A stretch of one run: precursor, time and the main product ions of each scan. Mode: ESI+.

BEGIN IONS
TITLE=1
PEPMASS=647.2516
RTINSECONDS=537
118.963 9
129.879 11
135.107 10
142.936 25
164.920 54
219.213 11
226.950 13
232.908 100
234.906 11
236.946 11
362.910 10
362.935 9
369.329 9
378.911 11
380.388 8
447.083 8
447.900 9
510.245 14
525.253 9
579.267 11
580.277 10
589.047 9
622.382 11
625.071 11
644.088 13
645.402 9
645.533 10
647.251 22
END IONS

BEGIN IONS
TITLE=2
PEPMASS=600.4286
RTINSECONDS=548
86.095 54
158.965 72
184.034 94
195.871 80
214.145 83
215.063 66
231.214 69
233.176 54
243.177 100
272.207 68
272.740 89
301.736 74
304.977 72
312.225 82
362.924 69
369.268 58
371.245 69
420.825 69
427.297 72
430.909 71
465.217 55
487.306 54
500.357 52
543.398 54
563.365 66
566.895 52
596.797 60
598.383 62
END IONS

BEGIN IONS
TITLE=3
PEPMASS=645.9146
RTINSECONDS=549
174.008 19
226.963 18
232.910 29
242.935 20
251.935 21
252.874 16
263.120 15
332.873 16
333.283 21
340.285 18
358.784 15
430.917 16
539.485 16
577.503 15
579.255 19
606.557 15
610.426 15
611.421 100
611.848 19
611.924 89
612.457 28
612.492 24
615.595 14
633.751 17
642.434 22
643.737 27
644.084 24
644.387 22
END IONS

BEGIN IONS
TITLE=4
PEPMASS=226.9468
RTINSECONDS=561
82.107 2
134.114 18
158.966 100
164.006 19
212.123 24
213.112 15
225.147 20
END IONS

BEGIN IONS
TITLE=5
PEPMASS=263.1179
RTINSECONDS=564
187.882 56
201.194 8
209.127 55
259.042 52
261.016 70
261.125 100
261.164 65
END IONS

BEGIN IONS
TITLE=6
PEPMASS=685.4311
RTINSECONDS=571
226.951 16
297.279 19
319.334 23
365.369 14
392.828 17
410.167 23
430.907 19
430.918 16
430.930 25
497.286 21
498.894 16
514.294 18
521.278 22
556.864 20
599.634 23
634.892 16
645.563 23
646.540 16
655.860 18
661.084 18
662.062 20
666.807 22
667.409 24
681.769 23
681.956 21
682.357 16
683.436 20
685.428 100
END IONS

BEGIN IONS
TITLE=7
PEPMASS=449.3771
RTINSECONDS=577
180.995 40
226.948 100
239.010 30
242.919 25
259.031 36
311.122 32
311.919 26
315.179 15
315.225 34
350.810 24
353.851 24
381.305 37
433.213 27
447.222 25
447.256 19
447.302 32
447.332 24
447.408 30
449.374 96
END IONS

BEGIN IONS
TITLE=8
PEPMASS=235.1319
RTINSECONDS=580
77.973 50
104.107 7
121.094 40
207.760 43
220.894 59
235.132 100
END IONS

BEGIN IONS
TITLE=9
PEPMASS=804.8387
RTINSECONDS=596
158.964 43
191.060 13
201.236 14
226.954 100
227.962 11
243.145 14
362.931 38
400.232 14
403.811 13
430.913 25
431.929 12
498.899 11
528.995 17
566.899 13
597.039 12
634.866 15
634.922 15
639.404 12
698.979 12
699.347 12
702.862 12
740.495 19
770.858 32
784.473 17
800.751 11
801.644 14
802.419 11
802.688 11
END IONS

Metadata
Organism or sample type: Homo sapiens
Mass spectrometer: maXis
Preparation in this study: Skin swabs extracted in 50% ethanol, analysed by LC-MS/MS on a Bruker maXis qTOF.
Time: day 9
Material: facial skin swab
Project: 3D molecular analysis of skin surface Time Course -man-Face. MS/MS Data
